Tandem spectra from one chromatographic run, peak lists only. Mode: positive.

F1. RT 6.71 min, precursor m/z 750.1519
(262.921 111)
(269.111 131)
(317.053 116)
(331.144 133)
(387.119 126)
(387.209 126)
(438.320 111)
(519.245 141)
(606.669 126)
(693.351 232)
(695.345 299)
(702.109 118)
(709.386 999)
(710.384 456)
(711.379 691)
(712.381 178)
(712.389 308)
(713.405 155)

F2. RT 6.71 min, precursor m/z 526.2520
(115.020 741)
(123.974 81)
(155.055 999)
(158.963 709)
(327.183 145)
(339.160 451)
(365.181 725)
(371.169 290)
(395.093 677)
(401.221 435)
(429.130 355)
(457.212 435)
(469.335 580)
(520.230 822)

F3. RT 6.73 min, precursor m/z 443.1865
(104.968 999)
(107.964 622)
(115.965 557)
(122.099 917)
(131.979 737)
(149.130 884)
(200.127 573)
(212.878 655)
(246.863 589)
(253.043 606)
(276.855 655)
(311.294 737)
(344.062 622)
(376.328 639)
(401.192 606)
(413.799 688)
(436.021 753)
(441.198 573)

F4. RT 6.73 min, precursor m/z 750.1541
(226.943 154)
(253.081 150)
(269.098 227)
(304.051 150)
(335.062 160)
(391.889 157)
(489.179 160)
(615.681 190)
(623.881 157)
(668.611 147)
(693.351 170)
(693.363 214)
(694.369 301)
(695.344 237)
(709.377 999)
(710.386 628)
(711.377 678)
(712.385 388)

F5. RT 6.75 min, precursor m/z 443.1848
(130.934 677)
(136.924 919)
(179.074 725)
(185.892 677)
(201.068 741)
(230.794 596)
(233.943 645)
(260.008 806)
(261.133 660)
(284.262 677)
(318.141 886)
(334.243 596)
(357.150 725)
(368.309 757)
(374.357 660)
(385.182 596)
(418.159 999)
(436.034 773)

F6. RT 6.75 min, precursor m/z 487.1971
(101.115 465)
(129.979 520)
(185.103 397)
(283.199 999)
(305.152 575)
(335.813 451)
(341.851 506)
(364.024 561)
(365.158 465)
(387.224 506)
(401.148 438)
(407.347 561)
(429.323 575)
(430.429 506)
(437.186 520)
(457.278 424)
(465.323 411)
(485.321 465)

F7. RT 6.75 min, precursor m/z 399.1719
(187.922 599)
(202.904 617)
(217.101 617)
(234.129 454)
(287.074 654)
(313.246 545)
(381.665 91)
(388.188 363)
(394.369 999)

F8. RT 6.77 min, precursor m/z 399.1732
(113.060 861)
(131.004 413)
(133.001 465)
(174.988 551)
(175.017 895)
(192.042 586)
(205.076 637)
(212.136 999)
(215.109 517)
(217.106 637)
(283.257 895)
(285.932 534)
(321.994 620)
(347.323 637)
(352.692 620)
(369.376 672)
(386.762 637)
(399.178 431)

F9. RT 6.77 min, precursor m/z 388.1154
(105.072 642)
(111.042 696)
(121.100 803)
(125.059 875)
(134.102 875)
(148.108 553)
(149.093 571)
(176.109 696)
(177.106 660)
(179.002 785)
(194.120 624)
(239.089 642)
(276.121 999)
(277.127 857)
(328.216 642)
(333.262 660)
(385.288 553)
(386.182 820)

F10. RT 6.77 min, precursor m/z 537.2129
(173.078 999)
(174.076 440)
(197.985 473)
(259.158 354)
(286.151 376)
(309.850 451)
(310.825 419)
(329.183 483)
(330.973 483)
(354.241 387)
(369.200 408)
(385.195 462)
(388.247 419)
(402.202 462)
(495.264 419)
(509.180 483)
(534.401 419)
(535.331 376)

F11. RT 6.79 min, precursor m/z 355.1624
(125.974 976)
(146.023 727)
(147.081 863)
(148.009 749)
(155.065 795)
(189.053 908)
(204.911 931)
(205.079 863)
(237.212 954)
(243.004 976)
(256.124 727)
(278.158 795)
(292.901 817)
(313.025 591)
(316.124 727)
(316.825 227)
(324.327 999)
(352.689 295)

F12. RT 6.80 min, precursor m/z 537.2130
(183.059 523)
(185.895 243)
(189.045 336)
(205.096 364)
(235.166 439)
(282.286 374)
(290.070 374)
(302.215 476)
(307.197 317)
(361.145 374)
(367.237 336)
(369.208 261)
(385.171 336)
(403.193 290)
(511.838 271)
(534.398 999)
(535.383 336)
(535.603 290)

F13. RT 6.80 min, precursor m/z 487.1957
(142.932 937)
(230.931 713)
(239.080 917)
(253.072 632)
(254.934 611)
(261.117 795)
(268.856 999)
(328.840 815)
(350.919 673)
(379.094 775)
(393.469 917)
(437.182 673)
(443.242 693)
(468.240 856)
(483.364 632)
(484.187 917)
(485.112 693)
(485.371 876)

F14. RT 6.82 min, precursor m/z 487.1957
(115.959 436)
(140.954 628)
(145.972 487)
(151.119 564)
(184.892 538)
(249.000 513)
(255.976 576)
(260.868 384)
(262.713 436)
(288.005 576)
(412.250 500)
(419.185 538)
(423.978 448)
(456.146 628)
(465.297 628)
(485.103 999)
(485.133 628)
(485.317 423)

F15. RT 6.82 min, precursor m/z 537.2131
(156.129 441)
(189.036 558)
(200.992 545)
(215.099 701)
(235.874 389)
(252.878 493)
(267.083 597)
(369.207 402)
(385.175 999)
(396.173 610)
(404.163 441)
(440.191 441)
(441.202 519)
(445.376 532)
(504.814 441)
(534.303 648)
(534.335 571)
(535.364 817)

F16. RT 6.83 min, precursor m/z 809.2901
(147.992 578)
(154.171 687)
(257.118 593)
(270.313 593)
(274.910 703)
(297.252 578)
(316.800 609)
(371.171 921)
(379.895 578)
(381.021 531)
(384.198 531)
(385.166 593)
(402.157 999)
(441.762 827)
(448.072 609)
(664.033 562)
(806.395 547)
(807.401 547)

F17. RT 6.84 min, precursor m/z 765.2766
(124.080 977)
(158.967 999)
(209.123 760)
(250.167 652)
(320.862 847)
(347.248 695)
(360.883 999)
(393.219 695)
(434.783 934)
(515.735 869)
(517.671 782)
(535.063 717)
(537.390 782)
(553.365 912)
(641.734 630)
(668.626 869)
(678.736 825)
(748.013 825)

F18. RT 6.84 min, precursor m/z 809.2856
(161.940 766)
(184.886 633)
(226.958 666)
(243.090 716)
(243.929 999)
(261.814 616)
(265.946 599)
(385.186 799)
(387.169 633)
(397.874 699)
(439.152 699)
(502.871 716)
(520.164 749)
(537.404 799)
(537.446 716)
(573.351 666)
(675.856 799)
(737.149 583)

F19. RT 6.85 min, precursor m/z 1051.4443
(226.949 162)
(300.866 166)
(350.929 158)
(385.186 211)
(416.236 150)
(490.923 191)
(511.089 154)
(537.391 999)
(538.391 313)
(539.390 150)
(547.076 215)
(589.297 146)
(598.050 142)
(644.849 150)
(707.014 146)
(718.742 191)
(759.597 191)
(861.770 150)

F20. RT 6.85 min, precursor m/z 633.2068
(120.986 606)
(133.982 482)
(188.031 642)
(259.097 678)
(271.243 517)
(273.082 624)
(302.207 999)
(352.904 482)
(353.170 660)
(423.450 624)
(425.328 660)
(427.210 571)
(462.832 588)
(481.278 606)
(531.414 767)
(566.111 606)
(591.304 482)
(631.400 713)

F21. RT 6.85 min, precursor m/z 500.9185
(148.188 848)
(154.866 415)
(159.970 754)
(184.894 641)
(201.071 811)
(222.976 584)
(226.954 509)
(273.171 735)
(280.866 603)
(303.873 641)
(372.177 434)
(377.258 697)
(385.174 566)
(391.197 923)
(398.184 999)
(433.183 622)
(435.178 622)
(499.260 942)

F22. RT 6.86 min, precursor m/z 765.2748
(134.998 731)
(158.963 611)
(201.110 596)
(201.144 596)
(226.958 611)
(233.076 611)
(249.107 626)
(249.154 969)
(265.959 656)
(270.978 686)
(323.226 611)
(328.861 582)
(341.170 895)
(365.122 626)
(371.165 626)
(385.176 999)
(567.883 566)
(654.731 611)

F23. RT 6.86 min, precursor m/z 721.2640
(156.954 569)
(170.970 738)
(217.115 553)
(226.941 538)
(243.944 599)
(333.276 784)
(371.155 599)
(372.158 630)
(376.312 553)
(385.183 569)
(389.176 999)
(456.763 768)
(489.315 584)
(519.166 599)
(550.036 538)
(602.292 630)
(635.743 630)
(650.298 584)

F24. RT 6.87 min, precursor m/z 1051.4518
(135.005 125)
(158.972 138)
(303.939 122)
(329.016 177)
(421.915 122)
(486.128 128)
(523.369 125)
(537.391 999)
(537.547 141)
(538.267 125)
(538.390 286)
(539.396 237)
(568.367 118)
(574.987 131)
(578.859 131)
(614.747 131)
(646.983 131)
(795.002 118)

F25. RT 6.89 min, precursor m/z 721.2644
(105.031 592)
(158.958 481)
(163.035 999)
(171.199 703)
(200.958 506)
(217.098 469)
(242.847 530)
(348.840 456)
(375.312 469)
(456.716 703)
(470.337 493)
(525.300 493)
(563.410 469)
(567.257 469)
(585.042 493)
(661.297 543)
(671.304 518)
(704.697 604)

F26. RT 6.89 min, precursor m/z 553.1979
(129.990 319)
(161.095 453)
(175.947 350)
(216.919 350)
(217.872 536)
(232.087 608)
(298.358 453)
(313.176 814)
(314.176 371)
(383.180 360)
(401.251 319)
(443.102 422)
(449.155 288)
(535.186 288)
(550.629 278)
(551.348 330)
(551.400 999)
(551.629 618)

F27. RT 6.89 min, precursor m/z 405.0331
(159.037 103)
(159.085 103)
(202.159 107)
(213.052 495)
(214.053 189)
(231.077 100)
(243.087 100)
(295.067 103)
(306.081 100)
(321.072 132)
(331.093 493)
(332.094 169)
(332.150 110)
(333.069 153)
(336.083 103)
(349.103 999)
(350.112 479)
(351.112 128)

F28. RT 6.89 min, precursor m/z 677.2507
(133.085 555)
(192.003 527)
(200.947 555)
(213.099 583)
(226.952 999)
(301.017 527)
(311.238 555)
(324.906 624)
(337.847 624)
(350.869 694)
(376.732 541)
(470.424 624)
(481.238 611)
(583.388 583)
(588.847 611)
(595.910 555)
(635.341 666)
(668.121 638)

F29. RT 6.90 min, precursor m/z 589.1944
(171.108 935)
(184.881 956)
(191.023 786)
(220.927 637)
(223.088 956)
(243.947 722)
(261.878 956)
(272.017 786)
(282.281 765)
(291.212 829)
(317.207 765)
(335.138 999)
(370.021 680)
(385.190 722)
(447.351 850)
(587.351 680)
(587.409 914)
(587.553 850)

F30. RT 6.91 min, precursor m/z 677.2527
(158.957 833)
(220.998 633)
(321.197 666)
(327.236 999)
(344.125 782)
(346.807 683)
(360.936 599)
(439.194 599)
(448.789 599)
(451.302 699)
(473.737 782)
(481.253 766)
(543.536 966)
(557.376 650)
(622.203 699)
(625.782 633)
(648.195 616)
(668.051 616)

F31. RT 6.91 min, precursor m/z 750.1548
(226.960 112)
(283.943 110)
(333.098 127)
(388.231 105)
(431.111 103)
(451.141 103)
(562.089 114)
(653.305 110)
(655.336 114)
(688.520 120)
(693.349 359)
(694.349 198)
(695.348 294)
(709.378 999)
(710.383 610)
(711.383 719)
(712.380 281)
(714.411 112)

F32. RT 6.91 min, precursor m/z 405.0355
(95.037 137)
(117.063 188)
(187.069 123)
(203.066 243)
(213.055 120)
(214.059 147)
(220.960 150)
(278.091 123)
(292.073 123)
(295.064 188)
(303.087 168)
(307.057 123)
(307.095 164)
(321.083 164)
(331.097 123)
(333.087 178)
(349.107 999)
(350.105 157)

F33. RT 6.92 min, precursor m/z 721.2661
(139.075 567)
(158.965 513)
(226.955 513)
(242.926 567)
(243.948 554)
(254.902 459)
(262.901 500)
(284.111 486)
(353.926 472)
(356.947 527)
(372.162 999)
(374.296 445)
(388.839 445)
(406.267 445)
(413.265 689)
(460.848 513)
(466.780 459)
(502.862 567)

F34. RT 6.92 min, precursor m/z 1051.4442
(106.951 109)
(122.857 91)
(135.003 142)
(174.938 112)
(226.796 105)
(226.958 170)
(329.176 95)
(339.152 102)
(347.200 114)
(389.389 112)
(536.100 100)
(537.394 999)
(538.392 403)
(539.381 230)
(540.384 88)
(547.086 102)
(693.033 95)
(774.907 107)

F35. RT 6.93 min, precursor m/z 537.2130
(155.107 814)
(185.046 870)
(185.895 647)
(187.118 740)
(198.110 666)
(200.085 740)
(227.114 833)
(240.929 555)
(246.866 777)
(255.824 610)
(265.097 888)
(283.213 999)
(369.208 851)
(370.214 629)
(371.178 888)
(378.141 906)
(385.167 961)
(387.146 629)

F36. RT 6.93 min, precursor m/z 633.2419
(112.954 745)
(165.106 745)
(184.888 711)
(218.811 660)
(266.931 813)
(372.258 847)
(379.264 694)
(381.305 880)
(388.776 660)
(407.194 711)
(431.012 999)
(438.227 999)
(475.515 660)
(477.179 778)
(515.265 880)
(532.433 778)
(568.046 728)
(599.887 694)

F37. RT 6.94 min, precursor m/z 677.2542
(158.960 750)
(177.106 849)
(185.082 766)
(193.205 733)
(229.014 949)
(262.066 666)
(265.966 599)
(281.918 733)
(371.147 683)
(465.173 733)
(481.281 783)
(493.927 733)
(524.760 616)
(578.300 666)
(587.893 583)
(641.055 799)
(642.589 999)
(675.439 766)

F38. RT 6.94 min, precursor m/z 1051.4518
(98.924 79)
(130.991 99)
(133.980 85)
(158.963 77)
(174.935 77)
(228.749 83)
(267.797 83)
(270.975 75)
(288.840 73)
(406.833 103)
(474.375 73)
(510.910 81)
(537.393 999)
(538.393 254)
(567.832 101)
(575.140 83)
(909.620 75)
(1049.236 81)

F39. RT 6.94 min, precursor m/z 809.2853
(128.958 640)
(142.944 578)
(184.884 609)
(227.952 687)
(244.950 999)
(244.978 656)
(282.958 593)
(294.930 609)
(295.149 624)
(309.979 671)
(340.087 952)
(362.761 578)
(425.123 702)
(567.116 702)
(663.183 624)
(677.296 687)
(709.372 687)
(807.573 905)

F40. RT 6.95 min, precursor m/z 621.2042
(128.107 623)
(128.949 558)
(144.919 636)
(240.951 467)
(242.939 597)
(335.059 545)
(371.172 584)
(377.309 571)
(385.190 999)
(386.167 545)
(387.271 623)
(467.765 428)
(481.253 610)
(491.281 506)
(538.379 441)
(539.414 610)
(613.343 454)
(619.371 506)

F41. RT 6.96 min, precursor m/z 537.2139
(125.091 786)
(129.988 680)
(145.077 361)
(190.866 425)
(227.120 404)
(229.065 106)
(241.984 935)
(245.892 999)
(284.974 340)
(311.091 850)
(343.229 871)
(370.210 659)
(371.206 701)
(375.155 829)
(425.197 531)
(441.278 616)
(533.890 467)
(535.345 871)

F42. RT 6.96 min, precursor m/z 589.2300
(184.889 685)
(193.075 666)
(245.143 999)
(252.869 901)
(281.858 666)
(303.149 725)
(330.293 646)
(358.894 705)
(385.174 705)
(393.219 666)
(403.028 881)
(408.923 744)
(441.684 979)
(541.399 666)
(545.426 685)
(549.524 783)
(577.224 744)
(578.276 744)

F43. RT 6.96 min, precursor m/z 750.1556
(333.071 71)
(369.204 58)
(387.203 88)
(404.921 61)
(471.164 55)
(487.161 66)
(521.229 72)
(537.394 60)
(631.429 74)
(637.293 72)
(655.324 84)
(693.334 144)
(694.356 168)
(695.329 89)
(709.378 999)
(710.380 436)
(711.381 465)
(712.378 244)

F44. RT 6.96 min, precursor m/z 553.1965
(115.959 266)
(132.054 352)
(183.954 187)
(189.015 223)
(238.852 187)
(298.350 237)
(312.177 244)
(313.171 999)
(313.744 180)
(314.193 395)
(353.279 302)
(383.146 338)
(385.163 172)
(419.287 295)
(497.486 424)
(522.801 187)
(551.392 410)
(551.616 273)

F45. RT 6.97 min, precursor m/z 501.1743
(105.035 599)
(106.066 636)
(133.063 690)
(150.988 999)
(170.099 618)
(184.898 581)
(226.952 581)
(274.871 381)
(292.339 527)
(295.266 381)
(336.040 509)
(361.080 745)
(395.010 509)
(397.180 944)
(433.188 599)
(457.381 745)
(463.231 618)
(487.271 545)

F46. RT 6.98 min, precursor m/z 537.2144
(107.972 589)
(128.129 851)
(128.953 720)
(133.099 884)
(140.964 720)
(170.060 999)
(184.892 622)
(245.121 622)
(283.146 573)
(312.187 770)
(328.956 786)
(330.890 704)
(355.021 901)
(362.003 672)
(375.278 688)
(381.173 688)
(383.010 589)
(534.350 557)

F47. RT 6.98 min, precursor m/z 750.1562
(315.074 79)
(333.069 88)
(353.062 91)
(421.679 82)
(449.186 79)
(489.177 125)
(631.410 96)
(675.344 91)
(679.325 80)
(693.350 284)
(695.343 207)
(696.336 100)
(708.243 80)
(709.382 999)
(710.375 691)
(711.379 839)
(712.383 424)
(713.370 99)

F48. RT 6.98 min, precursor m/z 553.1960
(121.833 422)
(182.892 525)
(199.123 422)
(232.925 350)
(242.877 453)
(298.338 433)
(312.184 340)
(313.178 999)
(313.229 525)
(314.184 350)
(315.173 371)
(373.153 494)
(415.214 350)
(506.247 443)
(550.628 814)
(551.354 360)
(551.427 330)
(551.609 484)

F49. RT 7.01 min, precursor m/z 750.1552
(362.870 57)
(476.560 66)
(521.222 77)
(546.210 57)
(632.437 70)
(637.270 93)
(653.309 100)
(654.321 62)
(693.338 187)
(694.355 91)
(695.350 75)
(696.356 126)
(709.375 999)
(710.378 537)
(711.376 613)
(712.377 278)
(712.474 58)
(713.379 88)

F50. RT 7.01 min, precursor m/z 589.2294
(176.098 519)
(184.889 999)
(186.978 480)
(226.958 584)
(275.134 480)
(340.126 350)
(346.791 610)
(365.194 363)
(386.170 662)
(407.306 376)
(411.364 571)
(476.791 636)
(549.377 480)
(551.895 402)
(569.064 415)
(581.701 467)
(584.629 454)
(586.323 519)

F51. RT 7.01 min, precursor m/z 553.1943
(182.988 353)
(183.172 323)
(188.058 392)
(252.887 304)
(264.193 343)
(269.868 294)
(277.175 362)
(302.158 411)
(312.324 294)
(313.177 999)
(314.178 353)
(332.814 401)
(357.141 343)
(393.206 343)
(463.216 401)
(520.072 353)
(551.352 343)
(551.405 392)

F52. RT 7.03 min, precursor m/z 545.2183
(155.133 545)
(162.936 621)
(184.878 560)
(227.126 621)
(286.062 621)
(299.186 832)
(304.192 999)
(314.317 605)
(326.803 575)
(343.216 560)
(349.175 500)
(350.187 575)
(372.176 666)
(373.206 575)
(376.191 424)
(462.347 439)
(463.178 439)
(533.530 590)

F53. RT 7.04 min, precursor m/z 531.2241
(104.998 890)
(107.049 527)
(119.087 999)
(133.984 581)
(181.039 727)
(182.900 781)
(261.119 563)
(359.100 817)
(371.178 690)
(431.138 781)
(456.163 600)
(474.351 581)
(487.335 672)
(493.306 727)
(496.326 563)
(497.324 727)
(529.295 745)
(529.390 854)

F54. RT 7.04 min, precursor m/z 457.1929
(97.103 567)
(98.919 474)
(142.067 464)
(175.109 546)
(177.116 330)
(231.117 433)
(253.983 515)
(261.129 999)
(263.058 412)
(265.261 412)
(302.120 670)
(328.940 505)
(351.193 391)
(377.342 443)
(379.309 350)
(409.707 330)
(413.054 402)
(454.871 433)

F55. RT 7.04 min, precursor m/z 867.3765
(176.058 57)
(192.950 52)
(243.947 50)
(264.167 52)
(265.978 76)
(310.346 60)
(315.013 59)
(315.242 66)
(377.830 57)
(427.501 59)
(533.034 60)
(537.387 999)
(538.397 385)
(538.687 59)
(538.760 79)
(539.386 175)
(541.383 56)
(829.974 59)

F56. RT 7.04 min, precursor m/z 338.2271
(111.077 125)
(137.094 141)
(150.091 272)
(152.109 162)
(165.108 157)
(184.886 225)
(194.077 241)
(212.199 209)
(224.127 999)
(290.839 94)
(296.309 162)
(336.242 194)

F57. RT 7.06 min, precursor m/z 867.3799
(170.965 137)
(172.130 118)
(226.953 134)
(265.966 121)
(270.975 121)
(304.162 163)
(308.978 144)
(320.043 147)
(336.832 147)
(344.361 176)
(354.256 127)
(371.160 124)
(413.714 160)
(420.845 124)
(460.937 137)
(537.392 999)
(538.401 865)
(539.407 140)

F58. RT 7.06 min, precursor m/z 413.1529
(118.056 916)
(153.078 853)
(154.072 999)
(161.050 708)
(181.053 604)
(182.002 749)
(213.038 583)
(217.099 916)
(229.861 895)
(239.141 604)
(244.903 979)
(271.096 999)
(295.187 749)
(316.991 625)
(370.137 999)
(371.018 749)
(373.361 666)
(387.706 853)

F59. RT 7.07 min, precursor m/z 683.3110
(101.937 412)
(164.940 566)
(173.070 505)
(184.887 391)
(258.975 422)
(307.032 463)
(337.852 463)
(353.259 474)
(354.252 453)
(357.267 391)
(369.146 391)
(431.797 463)
(458.833 402)
(508.708 484)
(661.748 515)
(679.416 566)
(679.483 391)
(680.427 999)

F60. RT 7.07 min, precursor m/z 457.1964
(101.063 763)
(105.069 652)
(148.169 527)
(149.020 444)
(152.999 735)
(163.964 638)
(182.080 472)
(190.979 444)
(200.143 999)
(209.978 500)
(229.861 472)
(238.108 735)
(240.108 583)
(275.105 638)
(292.181 527)
(349.659 527)
(382.460 680)
(412.387 555)

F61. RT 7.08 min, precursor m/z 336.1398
(95.089 75)
(109.062 96)
(109.100 79)
(110.094 96)
(136.082 102)
(141.049 94)
(150.088 329)
(152.108 320)
(154.065 77)
(165.091 148)
(178.119 77)
(186.881 104)
(194.082 148)
(195.089 246)
(224.038 100)
(224.129 999)
(225.131 198)
(307.206 90)

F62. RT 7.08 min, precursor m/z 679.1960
(156.989 599)
(180.077 426)
(216.980 639)
(253.277 400)
(269.012 453)
(323.147 653)
(375.224 360)
(381.297 653)
(411.817 680)
(495.064 440)
(523.205 480)
(537.401 680)
(541.412 520)
(606.446 453)
(637.134 453)
(643.873 546)
(649.968 693)
(677.463 999)

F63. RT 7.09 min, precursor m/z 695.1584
(135.000 333)
(218.923 353)
(285.716 392)
(311.292 999)
(313.207 607)
(327.297 362)
(413.228 333)
(429.822 460)
(443.391 470)
(490.275 401)
(512.332 362)
(645.450 441)
(674.382 588)
(691.451 392)
(691.588 441)
(692.455 754)
(693.368 343)
(693.490 637)

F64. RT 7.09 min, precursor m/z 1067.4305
(313.176 385)
(314.180 238)
(314.212 205)
(315.073 238)
(364.845 214)
(371.152 224)
(414.103 247)
(463.508 195)
(530.056 200)
(537.399 466)
(553.248 490)
(553.378 999)
(554.258 205)
(554.392 409)
(555.406 190)
(556.252 205)
(556.297 200)
(659.088 195)

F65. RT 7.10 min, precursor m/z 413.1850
(129.045 592)
(178.159 407)
(184.886 740)
(189.861 888)
(193.083 999)
(203.114 759)
(211.000 500)
(242.157 832)
(246.794 648)
(262.726 777)
(317.349 481)
(321.939 537)
(354.799 610)
(368.148 610)
(371.160 740)
(399.272 722)
(405.829 685)
(413.188 333)

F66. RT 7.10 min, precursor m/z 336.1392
(108.086 194)
(110.100 190)
(121.096 231)
(136.110 227)
(150.093 148)
(152.104 180)
(182.123 162)
(184.884 166)
(194.074 361)
(195.088 185)
(196.083 171)
(196.882 83)
(219.783 222)
(224.089 185)
(224.128 999)
(225.133 153)
(301.208 208)
(333.334 134)

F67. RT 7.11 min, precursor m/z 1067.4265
(226.959 53)
(252.887 57)
(289.307 60)
(313.176 112)
(457.248 55)
(493.886 64)
(515.083 60)
(537.397 121)
(539.389 52)
(547.779 61)
(552.405 55)
(553.253 999)
(553.383 174)
(554.254 311)
(554.380 92)
(555.270 202)
(555.384 66)
(971.783 58)

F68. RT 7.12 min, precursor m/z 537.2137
(144.024 999)
(186.881 763)
(193.122 690)
(216.931 618)
(268.285 817)
(282.299 745)
(331.168 745)
(369.199 690)
(423.782 690)
(432.210 690)
(432.322 890)
(471.124 709)
(477.839 600)
(478.784 600)
(479.342 945)
(500.116 835)
(518.273 926)
(534.340 727)

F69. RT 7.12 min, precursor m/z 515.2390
(115.018 258)
(117.024 350)
(123.082 224)
(143.016 999)
(144.017 212)
(145.031 178)
(161.024 281)
(163.028 276)
(177.090 207)
(182.967 293)
(184.886 190)
(282.951 224)
(295.884 304)
(371.145 207)
(429.191 224)
(429.277 207)
(481.348 184)
(511.814 264)

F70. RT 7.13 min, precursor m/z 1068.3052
(133.991 48)
(158.965 44)
(215.053 46)
(362.795 45)
(364.396 47)
(397.842 48)
(412.250 59)
(450.067 57)
(475.155 52)
(537.393 150)
(539.372 52)
(545.871 48)
(553.254 999)
(553.378 145)
(554.256 403)
(554.392 123)
(555.262 119)
(672.311 48)

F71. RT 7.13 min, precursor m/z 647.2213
(121.019 749)
(132.100 609)
(136.980 656)
(137.006 828)
(145.101 687)
(198.974 562)
(242.957 734)
(269.084 999)
(271.863 593)
(271.909 609)
(282.282 624)
(321.208 828)
(336.937 609)
(427.189 703)
(540.384 828)
(559.388 578)
(601.384 593)
(645.484 749)

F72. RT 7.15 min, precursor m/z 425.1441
(127.106 652)
(179.066 489)
(189.017 591)
(202.232 387)
(217.062 530)
(250.081 693)
(261.087 204)
(310.126 775)
(324.311 489)
(336.181 571)
(345.078 571)
(371.175 673)
(381.378 999)
(386.174 245)
(398.179 551)

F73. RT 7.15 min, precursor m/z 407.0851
(105.034 136)
(133.026 132)
(163.036 999)
(164.045 187)
(176.034 149)
(181.046 157)
(184.884 136)
(195.102 247)
(201.124 149)
(213.131 55)
(222.031 145)
(256.798 77)
(286.308 72)
(321.129 157)
(347.177 123)
(381.759 132)
(391.189 153)

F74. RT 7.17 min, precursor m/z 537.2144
(107.052 576)
(151.120 864)
(197.914 813)
(256.279 711)
(286.902 593)
(302.976 762)
(323.187 728)
(328.324 694)
(351.709 864)
(369.219 948)
(371.191 847)
(388.780 593)
(405.818 644)
(434.809 796)
(445.339 660)
(467.030 694)
(469.070 728)
(516.513 999)

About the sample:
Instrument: maXis
Study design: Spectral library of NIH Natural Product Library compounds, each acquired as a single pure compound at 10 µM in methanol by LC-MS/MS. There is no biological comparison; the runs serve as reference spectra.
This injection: method: Bruker maXis qTOF, positive ESI, C18 reversed phase LC-MS/MS; material: natural product library compound MLS001140379; run type: standard
Study: NIH Natural Products Library
